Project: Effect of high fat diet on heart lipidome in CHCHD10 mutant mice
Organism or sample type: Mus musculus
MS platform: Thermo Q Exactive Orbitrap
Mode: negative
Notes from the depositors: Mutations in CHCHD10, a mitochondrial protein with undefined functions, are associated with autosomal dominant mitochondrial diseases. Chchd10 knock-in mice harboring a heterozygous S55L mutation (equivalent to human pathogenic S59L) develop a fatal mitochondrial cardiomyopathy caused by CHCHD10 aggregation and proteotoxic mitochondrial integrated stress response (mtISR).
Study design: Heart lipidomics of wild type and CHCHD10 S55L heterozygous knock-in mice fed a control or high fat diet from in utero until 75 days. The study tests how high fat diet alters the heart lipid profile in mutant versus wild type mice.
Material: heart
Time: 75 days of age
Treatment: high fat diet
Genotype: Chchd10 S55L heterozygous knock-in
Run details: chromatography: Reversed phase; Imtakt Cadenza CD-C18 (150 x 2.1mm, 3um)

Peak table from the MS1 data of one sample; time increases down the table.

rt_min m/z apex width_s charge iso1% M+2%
2.09 295.0662 7.9e4 9 - - -
2.09 245.0479 7.3e4 5 - - -
2.09 229.1556 6.9e4 8 - - -
2.09 311.9898 6.2e4 6 - - -
2.09 238.0756 6.0e4 5 - - -
2.09 218.9825 5.2e4 9 - - -
2.11 277.0737 6.1e5 8 1 12 -
2.11 357.1057 2.7e5 9 1 14 -
2.11 276.0774 1.8e5 7 - - -
2.11 224.9576 1.7e5 9 - - -
2.11 231.0319 1.6e5 6 - - -
2.11 343.1181 1.3e5 7 - - -
2.11 221.0125 9.9e4 9 - - -
2.11 257.0758 8.0e4 9 - - -
2.11 216.0685 7.3e4 7 - - -
2.11 246.0667 6.2e4 5 - - -
2.11 289.0376 6.0e4 6 - - -
2.13 201.0381 2.2e5 7 - - -
2.13 359.1252 1.8e5 9 1 25 -
2.13 331.0845 1.4e5 7 - - -
2.13 342.0880 6.2e4 8 - - -
2.13 346.1274 5.1e4 7 - - -
2.13 364.0711 5.0e4 5 - - -
2.13 322.0448 4.9e4 16 - - -
2.15 313.0995 1.9e5 14 1 14 33
2.15 560.2764 1.1e5 7 1 20 -
2.15 391.1164 8.1e4 6 - - -
2.17 277.1229 4.9e5 9 1 13 6
2.17 355.1104 1.6e5 8 - - -
2.17 279.0725 8.9e4 8 - - -
2.17 409.1652 8.6e4 9 - - -
2.17 444.1484 7.4e4 7 - - -
2.17 402.1379 7.4e4 8 - - -
2.17 261.1346 6.8e4 7 - - -
2.17 319.1336 6.6e4 7 - - -
2.17 367.1546 6.6e4 8 - - -
2.17 560.0807 4.9e4 9 - - -
2.19 323.0986 6.1e5 9 1 12 -
2.19 269.0436 5.2e5 8 1 10 35
2.19 233.0669 1.6e5 11 - - -
2.19 348.0618 4.9e4 7 - - -
2.23 514.2848 2.4e5 10 1 35 -
2.23 272.0780 1.0e5 7 - - -
2.25 298.9433 7.1e4 6 - - -
2.29 659.3958 6.6e4 7 1 45 -
2.37 329.1149 1.7e5 10 1 19 -
2.39 369.2288 1.3e5 14 1 28 -
2.41 464.1832 7.2e4 24 1 26 -
2.43 341.1152 7.6e4 11 1 26 -
2.55 497.1685 7.7e4 19 1 29 -
2.57 313.1202 1.6e5 12 - - -
2.59 242.1768 2.6e5 10 1 15 -
2.65 447.1354 7.9e4 11 1 20 -
2.69 329.2341 1.5e5 10 1 17 -
2.69 353.2341 8.2e4 10 1 21 -
3.19 581.2420 1.9e5 12 1 43 8
3.27 499.2606 1.6e5 10 1 26 2
3.29 410.2222 5.2e5 7 1 23 30
3.29 785.4756 1.9e5 7 1 52 42
3.29 464.2773 1.6e5 10 1 26 -
3.29 488.2387 8.4e4 11 1 24 -
3.29 472.2227 6.7e4 10 1 23 -
3.43 329.0477 3.8e5 10 1 13 7
3.45 375.0531 1.5e5 9 1 14 6
3.45 392.0436 9.9e4 9 1 16 -
3.45 365.0243 8.1e4 7 1 18 39
3.53 581.2421 4.6e5 11 1 38 9
3.75 431.1848 2.4e5 9 1 22 4
3.75 448.1753 1.2e5 9 1 26 -
3.75 421.1563 1.0e5 9 1 21 29
3.75 311.2235 4.8e4 40 - - -
3.86 661.2778 9.5e4 12 1 31 8
3.94 382.1314 8.7e4 17 1 16 -
3.94 350.1261 7.9e4 8 1 11 -
4.10 269.2128 5.0e4 15 1 18 -
4.12 390.2407 1.1e5 10 1 24 -
4.24 643.2904 3.6e5 10 1 37 9
4.26 581.2419 1.2e5 9 1 38 11
4.30 590.2514 6.3e4 11 1 32 11
4.38 295.2280 7.2e4 13 - - -
4.40 586.3159 8.3e4 10 1 39 -
4.40 484.3285 6.0e4 14 1 33 -
4.42 703.2506 1.1e5 8 - - -
4.42 719.2141 7.6e4 8 1 32 56
4.42 677.2477 6.9e4 8 1 28 36
4.42 755.2218 5.2e4 8 1 40 -
4.42 859.2071 5.0e4 8 - - -
4.44 687.2771 6.2e5 10 1 43 8
4.44 739.2486 2.8e5 10 1 35 10
4.44 704.2685 2.0e5 10 1 30 13
4.44 749.2475 1.7e5 8 1 43 15
4.44 755.2644 1.4e5 10 1 40 5
4.44 1239.5854 1.3e5 7 1 56 29
4.44 817.2347 8.7e4 8 1 32 -
4.44 1261.5669 6.4e4 6 - - -
4.44 807.2362 6.2e4 10 1 31 -
4.44 771.2384 5.1e4 11 - - -
4.46 801.2195 5.9e4 7 1 16 -
4.46 931.4665 5.7e4 8 1 52 -
4.48 544.2686 2.2e5 10 1 31 -
4.48 441.1269 5.7e4 12 - - -
4.50 379.1564 1.8e5 15 1 18 -
4.50 239.1654 9.6e4 8 1 8 -
4.52 396.1464 2.5e5 13 1 19 -
4.52 431.1284 7.8e4 13 1 20 -
4.52 522.2625 7.7e4 7 1 38 -
4.52 447.1440 5.2e4 12 1 22 -
4.54 663.2764 7.4e4 9 1 44 -
4.56 309.1746 1.4e5 10 1 16 -
4.58 279.1639 1.4e5 9 1 17 -
4.58 215.1654 7.3e4 7 1 13 -
4.60 555.2735 1.5e5 10 1 28 7
4.60 520.2688 1.3e5 9 1 31 -
4.60 498.2637 5.2e4 10 1 35 -
4.64 645.3058 2.1e5 7 1 34 7
4.69 512.3000 5.1e4 9 1 25 -
4.71 570.2853 5.0e4 10 1 37 -
4.73 562.3161 1.5e5 11 1 29 8
4.81 531.2739 1.4e5 9 1 29 5
4.81 421.2275 7.7e4 9 1 22 -
4.87 353.2010 8.1e4 9 1 17 -
4.91 563.2570 1.6e5 12 1 29 -
4.95 575.2611 9.5e4 8 1 25 -
4.95 474.2627 6.1e4 10 1 31 -
4.97 315.2541 5.0e4 11 - - -
4.99 512.2994 2.7e5 8 1 26 -
4.99 271.2281 1.4e5 14 - - -
4.99 460.3285 7.9e4 15 1 26 -
5.01 629.3210 6.0e5 9 1 37 8
5.01 664.3028 5.8e5 8 1 32 8
5.01 552.3095 4.2e5 8 1 28 6
5.01 602.3026 3.7e5 8 1 33 35
5.01 748.3062 2.8e5 8 1 33 6
5.01 1179.6634 2.2e5 7 1 70 31
5.01 742.2896 2.1e5 8 1 44 12
5.01 732.2901 2.1e5 9 1 37 5
5.01 696.2923 1.7e5 8 - - -
5.01 697.3108 1.5e5 8 1 28 -
5.01 810.2770 1.0e5 8 1 36 -
5.01 758.2607 1.0e5 8 1 36 106
5.01 764.2812 9.0e4 8 1 70 -
5.01 800.2781 7.6e4 8 1 39 -
5.01 816.2941 7.3e4 8 - - -
5.01 1247.6514 7.2e4 6 1 76 -
5.01 689.2935 7.2e4 9 1 39 -
5.01 826.2486 6.9e4 8 - - -
5.01 757.2547 6.7e4 7 - - -
5.01 749.2786 6.3e4 8 1 23 -
5.01 656.3577 5.4e4 9 1 40 -
5.03 485.0690 2.0e5 7 1 21 12
5.03 233.1546 1.3e5 109 1 16 -
5.03 670.2902 1.1e5 8 1 36 41
5.03 397.2265 7.6e4 7 1 18 -
5.03 828.2497 6.2e4 7 - - -
5.03 738.2773 6.1e4 8 - - -
5.03 1231.6326 5.8e4 6 - - -
5.07 645.3051 1.6e5 7 1 33 -
5.09 386.2373 2.2e5 8 1 23 -
5.13 570.2841 2.2e5 9 1 38 9
5.15 410.1620 2.4e5 13 1 19 -
5.15 393.1720 2.2e5 14 1 22 -
5.15 445.1440 7.2e4 8 - - -
5.15 461.1595 5.7e4 13 1 28 -
5.15 455.1426 5.4e4 11 1 19 -
5.17 653.3021 1.3e5 7 1 42 -
5.17 892.5172 6.1e4 16 - - -
5.17 423.1617 4.9e4 11 - - -
5.19 303.2329 1.3e5 7 1 25 -
5.19 575.2609 7.8e4 7 - - -
5.19 786.2759 6.6e4 12 - - -
5.21 295.2278 4.9e5 10 1 18 -
5.21 708.2899 1.4e5 9 1 31 -
5.21 672.2090 9.6e4 10 - - -
5.21 736.2619 9.5e4 9 - - -
5.21 733.2558 8.3e4 5 - - -
5.21 738.1970 5.5e4 8 - - -
5.21 802.2486 4.9e4 8 - - -
5.23 528.3086 5.2e5 8 1 32 4
5.23 622.2551 4.5e5 8 1 37 -
5.23 640.3020 4.3e5 8 1 35 -
5.23 578.3019 3.6e5 8 1 33 39
5.23 660.2533 3.4e5 8 1 23 8
5.23 644.2370 3.0e5 8 1 34 -
5.23 1131.6631 2.5e5 6 1 66 -
5.23 868.5174 2.0e5 8 1 40 -
5.23 718.2891 1.8e5 8 1 28 -
5.23 1135.5983 1.7e5 7 1 71 -
5.23 672.2921 1.6e5 8 - - -
5.23 872.4520 1.4e5 8 - - -
5.23 582.2365 1.4e5 9 1 34 54
5.23 327.2329 1.4e5 7 1 20 -
5.23 1155.6630 1.4e5 6 1 56 -
5.23 728.2404 1.0e5 8 - - -
5.23 1165.5853 7.4e4 7 - - -
5.23 632.3567 7.1e4 8 - - -
5.23 741.2945 7.0e4 9 - - -
5.23 665.2059 6.9e4 7 - - -
5.23 646.2896 6.6e4 14 - - -
5.23 1187.5689 5.1e4 5 - - -
5.25 609.2567 5.5e5 9 1 33 -
5.25 1071.5457 3.3e5 6 1 50 -
5.25 654.2363 2.5e5 8 1 32 -
5.25 1091.6115 2.2e5 8 1 57 17
5.25 608.2388 2.1e5 9 - - -
5.25 724.3060 1.9e5 9 1 33 -
5.25 850.4704 1.8e5 8 1 54 -
5.25 323.1898 1.6e5 7 - - -
5.25 670.2093 1.1e5 7 - - -
5.25 676.2266 1.0e5 9 - - -
5.25 673.3086 9.5e4 9 1 64 -
5.25 624.2025 9.3e4 9 - - -
5.25 734.2606 8.8e4 8 - - -
5.25 1152.5838 8.4e4 6 - - -
5.25 712.2233 8.0e4 10 - - -
5.25 669.2043 6.9e4 9 - - -
5.25 740.2796 6.3e4 10 - - -
5.25 1087.5212 6.2e4 6 - - -
5.25 1203.5845 5.2e4 5 - - -
5.25 666.2093 5.1e4 6 - - -
5.25 524.5978 5.0e4 7 - - -
5.27 293.1764 2.9e5 43 - - -
5.27 722.2238 1.2e5 9 1 33 -
5.27 640.3267 1.2e5 8 - - -
5.27 625.2302 9.8e4 9 1 27 -
5.27 319.2277 7.5e4 8 - - -
5.27 677.2421 5.4e4 7 - - -
5.27 1199.6505 5.3e4 8 - - -
5.27 660.2110 5.1e4 10 - - -
5.27 744.2154 5.1e4 8 - - -
5.27 711.2129 5.0e4 6 - - -
5.29 486.3436 2.9e5 13 1 26 -
5.31 611.3136 1.1e5 10 - - -
5.32 538.3150 5.5e5 12 1 29 -
5.32 565.2729 6.0e4 6 - - -
5.34 343.2277 2.9e5 7 1 24 -
5.34 1107.6634 2.3e5 8 1 67 -
5.34 241.1809 2.2e5 8 1 21 -
5.34 649.3090 2.1e5 7 1 32 -
5.34 712.2615 1.5e5 8 1 55 47
5.34 608.3572 1.0e5 8 - - -
5.34 752.2749 7.3e4 6 - - -
5.34 678.3100 6.1e4 9 - - -
5.34 665.3786 5.9e4 6 - - -
5.34 777.2415 5.2e4 7 - - -
5.34 468.3327 4.9e4 5 - - -
5.36 297.2434 3.6e5 13 1 23 -
5.36 700.3056 3.5e5 8 1 38 -
5.36 694.2888 3.4e5 7 1 30 -
5.36 533.2884 3.1e5 6 1 24 -
5.36 648.2922 2.9e5 8 - - -
5.36 1151.6502 2.6e5 7 1 64 -
5.36 684.2889 2.6e5 7 1 21 -
5.36 844.5170 2.6e5 7 1 44 -
5.36 1100.6533 1.9e5 5 1 47 -
5.36 710.2605 1.5e5 7 - - -
5.36 716.2798 1.3e5 7 1 46 -
5.36 1135.6351 1.2e5 5 - - -
5.36 1111.5982 1.2e5 10 1 76 -
5.36 1219.6374 1.2e5 5 - - -
5.36 762.2762 1.1e5 8 1 49 -
5.36 279.2328 1.0e5 8 1 18 -
5.36 709.2553 9.9e4 6 - - -
5.36 623.3115 7.3e4 9 - - -
5.36 778.2490 7.3e4 8 1 28 67
5.36 830.5019 6.8e4 8 - - -
5.36 701.2800 6.1e4 8 - - -
5.36 1168.6352 6.1e4 5 - - -
5.36 207.1389 5.3e4 47 - - -
5.38 557.2871 2.3e5 7 1 40 -
5.38 1133.6771 9.0e4 7 - - -
5.38 1128.5838 7.5e4 8 1 32 -
5.38 912.5042 5.9e4 6 - - -
5.38 556.3256 5.1e4 6 - - -
5.38 1175.6506 5.0e4 7 1 53 -
5.40 682.3338 1.1e5 8 - - -
5.40 631.3363 9.1e4 9 - - -
5.40 1179.5856 6.0e4 14 - - -
5.40 554.3250 5.5e4 7 - - -
5.40 666.3180 5.0e4 3 - - -
5.42 1019.6112 5.9e5 7 1 60 18
5.42 1025.5634 2.5e5 6 1 58 -
5.42 654.3416 1.6e5 7 1 53 -
5.42 1087.5981 1.4e5 6 1 50 -
5.42 1047.5468 9.0e4 7 - - -
5.42 1104.5844 5.4e4 6 - - -
5.42 604.3178 5.1e4 5 - - -
5.42 1071.6061 5.1e4 3 - - -
5.42 309.1711 4.8e4 36 - - -
5.44 585.2566 4.6e5 7 1 25 -
5.44 1001.5647 2.8e5 5 1 54 12
5.44 630.2366 1.7e5 7 1 28 -
5.44 433.2360 1.7e5 9 1 22 -
5.44 1023.5463 1.6e5 6 1 47 -
5.44 584.2387 1.4e5 8 - - -
5.44 596.3343 9.9e4 6 1 42 -
5.44 698.2239 9.0e4 6 - - -
5.44 303.2330 8.8e4 7 - - -
5.44 704.2414 8.7e4 6 - - -
5.44 558.2371 8.7e4 12 - - -
5.44 652.2271 8.1e4 8 - - -
5.44 1069.6239 7.8e4 6 - - -
5.44 648.2086 7.1e4 6 - - -
5.44 826.4697 6.7e4 5 - - -
5.44 616.3264 6.4e4 8 - - -
5.44 503.3163 5.6e4 7 - - -
5.46 450.2627 3.2e5 8 1 23 -
5.46 598.2557 2.4e5 8 1 22 -
5.46 636.2535 2.0e5 8 1 51 24
5.46 620.2365 1.4e5 8 1 49 -
5.46 620.2612 1.1e5 8 1 38 -
5.46 485.2673 7.3e4 8 - - -
5.46 600.2040 7.0e4 6 - - -
5.46 294.1791 5.6e4 12 - - -
5.46 601.2298 5.4e4 8 - - -
5.48 367.2158 1.4e5 7 - - -
5.48 390.8705 7.9e4 7 - - -
5.52 267.1966 2.8e5 7 1 20 -
5.52 637.3297 1.3e5 9 1 37 -
5.54 653.3015 2.0e5 7 1 47 -
5.54 606.2359 9.8e4 7 - - -
5.54 977.5650 8.9e4 8 1 54 -
5.54 512.3591 8.4e4 11 1 23 -
5.54 784.2670 6.5e4 8 - - -
5.54 566.3134 6.1e4 8 - - -
5.54 236.1054 6.0e4 21 - - -
5.54 709.2556 6.0e4 9 - - -
5.54 355.2046 5.9e4 6 - - -
5.56 544.2664 6.0e5 8 1 32 5
5.56 995.6113 5.4e5 6 1 60 21
5.56 554.3020 5.0e5 8 1 29 34
5.56 616.3026 4.7e5 8 1 35 9
5.56 1083.6636 4.4e5 6 1 59 20
5.56 387.2153 3.4e5 7 1 21 -
5.56 561.2565 2.6e5 7 1 23 -
5.56 648.2922 2.5e5 9 - - -
5.56 301.2173 2.4e5 7 1 20 -
5.56 838.5608 2.0e5 6 1 61 -
5.56 649.3104 1.9e5 9 1 30 -
5.56 694.2891 1.9e5 11 - - -
5.56 1151.6501 1.6e5 6 1 54 -
5.56 1063.5975 1.4e5 5 1 48 -
5.56 712.2609 1.2e5 8 - - -
5.56 1045.6258 1.2e5 6 - - -
5.56 622.2875 1.2e5 9 1 42 -
5.56 574.2552 1.2e5 7 - - -
5.56 716.2800 9.9e4 9 - - -
5.56 634.3240 9.9e4 8 - - -
5.56 639.2780 9.3e4 9 - - -
5.56 522.2840 9.0e4 8 - - -
5.56 323.2590 8.5e4 11 - - -
5.56 560.2387 8.4e4 9 - - -
5.56 265.1480 8.4e4 29 - - -
5.56 1100.6517 8.0e4 6 1 66 -
5.56 906.5478 7.8e4 6 1 54 -
5.56 460.1560 7.6e4 6 - - -
5.56 596.2378 7.3e4 8 - - -
5.56 690.2761 7.2e4 6 - - -
5.56 953.5642 7.1e4 6 - - -
5.56 404.2056 6.5e4 7 - - -
5.56 517.2505 6.4e4 6 - - -
5.56 1135.6332 6.1e4 5 - - -
5.56 830.2638 6.0e4 9 - - -
5.56 455.2030 5.6e4 6 - - -
5.56 1080.5842 5.4e4 5 - - -
5.56 1219.6378 4.9e4 7 1 80 -
5.58 700.3060 3.5e5 9 1 38 8
5.58 582.3244 2.7e5 8 1 32 -
5.58 630.3417 1.3e5 7 - - -
5.58 768.2936 9.5e4 11 1 50 -
5.58 279.2327 7.5e4 9 - - -
5.58 710.2611 7.5e4 8 - - -
5.58 496.2684 6.1e4 8 - - -
5.58 752.2762 5.9e4 9 1 33 -
5.58 345.2433 5.9e4 5 - - -
5.58 1168.6347 5.5e4 5 - - -
5.60 483.2730 2.8e5 7 1 34 -
5.60 564.2845 1.5e5 9 - - -
5.60 415.2255 1.2e5 8 1 18 -
5.60 461.2677 1.0e5 7 1 28 -
5.60 594.2820 9.7e4 8 1 58 -
5.62 717.2947 9.9e4 9 - - -
5.62 411.2423 8.0e4 7 - - -
5.62 567.2882 6.7e4 11 1 35 -
5.64 528.2732 6.0e5 7 1 28 7
5.64 526.3148 1.5e5 8 1 23 -
5.64 858.5328 1.2e5 9 1 61 -
5.64 455.2685 5.2e4 6 - - -
5.65 520.2699 1.2e5 8 - - -
5.67 362.2373 3.2e5 8 1 19 -
5.67 407.1875 2.8e5 12 1 24 -
5.67 424.1779 2.3e5 19 - - -
5.67 658.3346 2.0e5 7 1 42 12
5.67 475.1751 6.8e4 18 - - -
5.67 642.3189 5.9e4 7 - - -
5.67 580.3180 4.9e4 8 - - -
5.69 682.3343 2.4e5 7 1 33 11
5.69 623.3201 1.9e5 7 1 30 -
5.69 801.9847 1.6e5 7 - - -
5.69 559.3044 1.2e5 6 1 27 -
5.69 631.3375 1.1e5 9 - - -
